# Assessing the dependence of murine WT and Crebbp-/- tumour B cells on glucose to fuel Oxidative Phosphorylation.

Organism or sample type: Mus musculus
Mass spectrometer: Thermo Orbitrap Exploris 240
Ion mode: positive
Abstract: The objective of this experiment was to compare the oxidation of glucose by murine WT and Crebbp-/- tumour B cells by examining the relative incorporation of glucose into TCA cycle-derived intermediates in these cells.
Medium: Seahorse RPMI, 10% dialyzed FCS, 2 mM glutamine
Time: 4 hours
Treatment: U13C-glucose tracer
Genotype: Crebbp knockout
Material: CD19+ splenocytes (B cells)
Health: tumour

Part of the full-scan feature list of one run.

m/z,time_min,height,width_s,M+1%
212.088,14.23,3.5e5,10,-
212.110,14.25,5.4e4,42,-
502.728,14.27,1.6e5,107,-
197.017,14.30,7.4e4,108,-
100.078,14.30,6.0e4,11,-
511.733,14.32,2.6e5,128,-
212.106,14.32,9.1e4,22,-
212.088,14.33,3.1e5,23,-
119.040,14.33,6.5e4,83,-
243.149,14.33,4.8e4,91,-
855.688,14.35,8.0e4,7,-
251.054,14.35,6.5e4,133,-
114.066,14.35,5.1e4,166,-
297.960,14.36,4.8e4,84,-
301.147,14.38,1.1e5,73,-
194.085,14.40,8.8e5,19,-
512.735,14.40,5.7e4,88,-
855.625,14.43,6.4e4,15,-
290.035,14.44,1.5e5,178,-
407.192,14.44,8.4e4,28,-
421.174,14.46,6.7e4,135,-
233.968,14.46,4.9e4,108,-
445.165,14.48,8.6e5,134,-
194.085,14.48,8.5e5,4,-
124.041,14.48,6.4e4,50,-
252.049,14.48,5.2e4,69,-
198.001,14.49,6.7e4,116,-
212.107,14.49,6.6e4,10,-
351.938,14.51,6.5e4,70,-
212.053,14.51,5.5e4,17,-
193.095,14.52,7.1e4,91,-
855.688,14.52,6.3e4,11,-
194.085,14.56,8.2e5,4,-
273.960,14.56,8.2e4,66,-
212.139,14.56,6.9e4,9,-
96.957,14.57,1.6e5,143,-
374.904,14.57,6.1e4,50,-
250.051,14.59,7.1e5,133,-
405.200,14.59,4.0e5,172,-
212.089,14.59,3.4e5,14,-
447.161,14.62,7.7e4,133,-
407.193,14.64,8.7e4,25,-
855.626,14.65,5.1e4,15,-
397.184,14.68,3.3e5,138,-
656.253,14.68,1.7e5,68,25
406.189,14.70,9.7e5,132,32
194.085,14.72,8.3e5,8,-
212.090,14.72,3.2e5,17,-
118.086,14.73,6.9e5,36,-
212.089,14.73,3.1e5,26,-
122.006,14.75,1.1e5,208,-
137.984,14.75,8.2e4,69,-
220.920,14.77,7.6e4,60,-
395.999,14.77,6.1e4,19,-
162.929,14.78,2.3e5,34,-
263.146,14.78,1.3e5,124,-
356.006,14.78,9.2e4,71,-
136.950,14.78,6.5e4,23,-
222.920,14.78,5.7e4,26,-
238.898,14.78,5.4e4,24,-
600.284,14.80,2.2e5,65,28
376.018,14.80,6.2e4,24,-
128.954,14.81,7.0e5,11,-
218.949,14.81,8.9e4,22,-
855.688,14.81,7.0e4,10,-
260.880,14.81,6.0e4,18,-
236.897,14.81,5.1e4,59,-
256.059,14.83,1.3e5,30,-
120.972,14.83,1.0e5,26,-
339.621,14.85,1.1e5,34,-
260.912,14.85,5.2e4,33,-
296.926,14.86,7.7e4,37,-
362.898,14.86,5.6e4,18,-
340.041,14.86,5.3e4,19,-
140.972,14.88,6.5e4,50,-
202.922,14.89,3.9e5,19,-
186.944,14.89,2.5e5,22,14
296.052,14.89,2.1e5,17,-
216.066,14.89,8.3e4,61,-
544.246,14.89,8.1e4,42,-
855.563,14.89,6.2e4,11,-
855.752,14.89,4.9e4,16,-
164.930,14.91,2.2e5,23,-
242.914,14.91,5.4e4,13,-
268.893,14.92,3.2e5,15,-
226.937,14.92,2.2e5,16,15
180.964,14.92,1.1e5,13,-
308.886,14.94,2.2e5,10,-
186.912,14.94,2.0e5,15,-
226.904,14.94,1.9e5,11,-
362.023,14.94,1.5e5,16,-
484.896,14.94,1.3e5,10,-
334.865,14.94,5.7e4,10,-
467.988,14.94,4.7e4,9,-
292.908,14.96,1.9e5,12,15
358.880,14.96,1.7e5,8,-
374.858,14.96,1.7e5,10,-
266.897,14.96,1.3e5,9,-
464.845,14.96,1.3e5,9,-
398.873,14.96,1.1e5,9,-
402.016,14.96,1.0e5,10,-
530.816,14.96,9.9e4,8,-
312.908,14.96,7.8e4,7,-
286.928,14.96,6.6e4,7,-
424.024,14.96,5.7e4,11,-
332.869,14.96,4.8e4,9,-
378.880,14.97,9.2e4,7,-
480.822,14.97,8.7e4,8,-
414.850,14.97,8.6e4,9,-
440.830,14.97,8.4e4,7,-
546.794,14.97,8.4e4,9,-
570.809,14.97,8.2e4,7,-
206.943,14.97,6.4e4,13,-
636.779,14.97,6.3e4,7,-
460.841,14.97,4.7e4,8,-
444.851,14.99,5.2e4,8,-
406.202,15.02,9.6e4,127,-
316.188,15.03,6.4e4,28,-
582.273,15.08,2.0e5,29,-
215.158,15.09,5.2e4,46,-
896.287,15.11,5.5e4,19,-
70.316,15.14,8.0e4,6,-
192.159,15.14,7.6e4,41,-
687.803,15.14,7.3e4,20,-
76.076,15.14,6.6e4,25,-
128.944,15.14,6.5e4,4,-
79.648,15.16,7.5e4,5,-
250.178,15.16,7.0e4,26,-
823.296,15.16,6.5e4,16,-
136.087,15.16,6.4e4,21,-
180.102,15.16,5.0e4,155,-
168.941,15.17,2.3e5,8,-
864.786,15.17,2.1e5,18,27
381.904,15.17,1.8e5,9,-
885.798,15.17,1.4e5,11,61
739.815,15.17,1.3e5,10,-
593.833,15.17,1.1e5,11,-
855.768,15.17,8.6e4,7,-
824.768,15.17,6.6e4,8,-
146.165,15.17,6.6e4,270,-
771.785,15.17,5.8e4,18,-
225.207,15.17,5.1e4,9,-
464.857,15.17,4.9e4,12,-
212.033,15.19,4.8e5,10,-
696.821,15.19,3.1e5,17,-
749.803,15.19,1.7e5,21,-
590.856,15.19,1.7e5,8,-
718.803,15.19,1.5e5,6,-
843.306,15.19,1.4e5,10,-
634.821,15.19,1.4e5,8,-
559.856,15.19,1.1e5,9,-
698.769,15.19,9.7e4,12,-
729.794,15.19,8.8e4,9,-
316.921,15.19,8.1e4,8,-
142.948,15.19,7.9e4,10,-
780.835,15.19,6.9e4,7,-
874.306,15.19,6.8e4,10,-
748.332,15.19,6.3e4,13,-
625.789,15.19,4.9e4,7,-
79.725,15.19,4.8e4,5,-
82.090,15.19,4.7e4,7,-
811.804,15.20,6.3e5,12,13
674.839,15.20,5.2e5,8,-
314.903,15.20,4.9e5,11,-
442.901,15.20,4.4e5,11,-
853.795,15.20,3.8e5,21,-
862.813,15.20,3.2e5,10,-
398.885,15.20,2.5e5,10,-
747.831,15.20,2.1e5,12,-
804.758,15.20,2.1e5,8,-
831.813,15.20,2.0e5,10,-
707.812,15.20,2.0e5,12,-
612.839,15.20,1.7e5,10,-
873.804,15.20,1.6e5,12,-
764.739,15.20,1.5e5,12,-
770.314,15.20,1.4e5,5,61
70.317,15.20,1.4e5,7,-
621.857,15.20,1.3e5,7,-
826.740,15.20,1.2e5,10,-
812.305,15.20,1.2e5,13,69
854.296,15.20,1.1e5,14,-
801.314,15.20,1.1e5,12,-
72.759,15.20,9.8e4,10,-
834.288,15.20,8.0e4,4,-
226.994,15.20,7.7e4,13,-
382.905,15.20,7.6e4,10,-
781.305,15.20,7.5e4,21,-
88.979,15.20,7.5e4,11,-
740.785,15.20,6.8e4,19,-
583.277,15.20,6.6e4,44,-
886.767,15.20,6.3e4,21,-
541.820,15.20,6.1e4,5,-
664.350,15.20,5.4e4,12,-
77.205,15.20,5.2e4,9,-
605.793,15.20,5.1e4,12,-
614.811,15.22,9.9e5,9,7
884.795,15.22,9.6e5,12,-
822.795,15.22,7.6e5,12,17
698.794,15.22,7.6e5,11,9
636.793,15.22,6.1e5,10,11
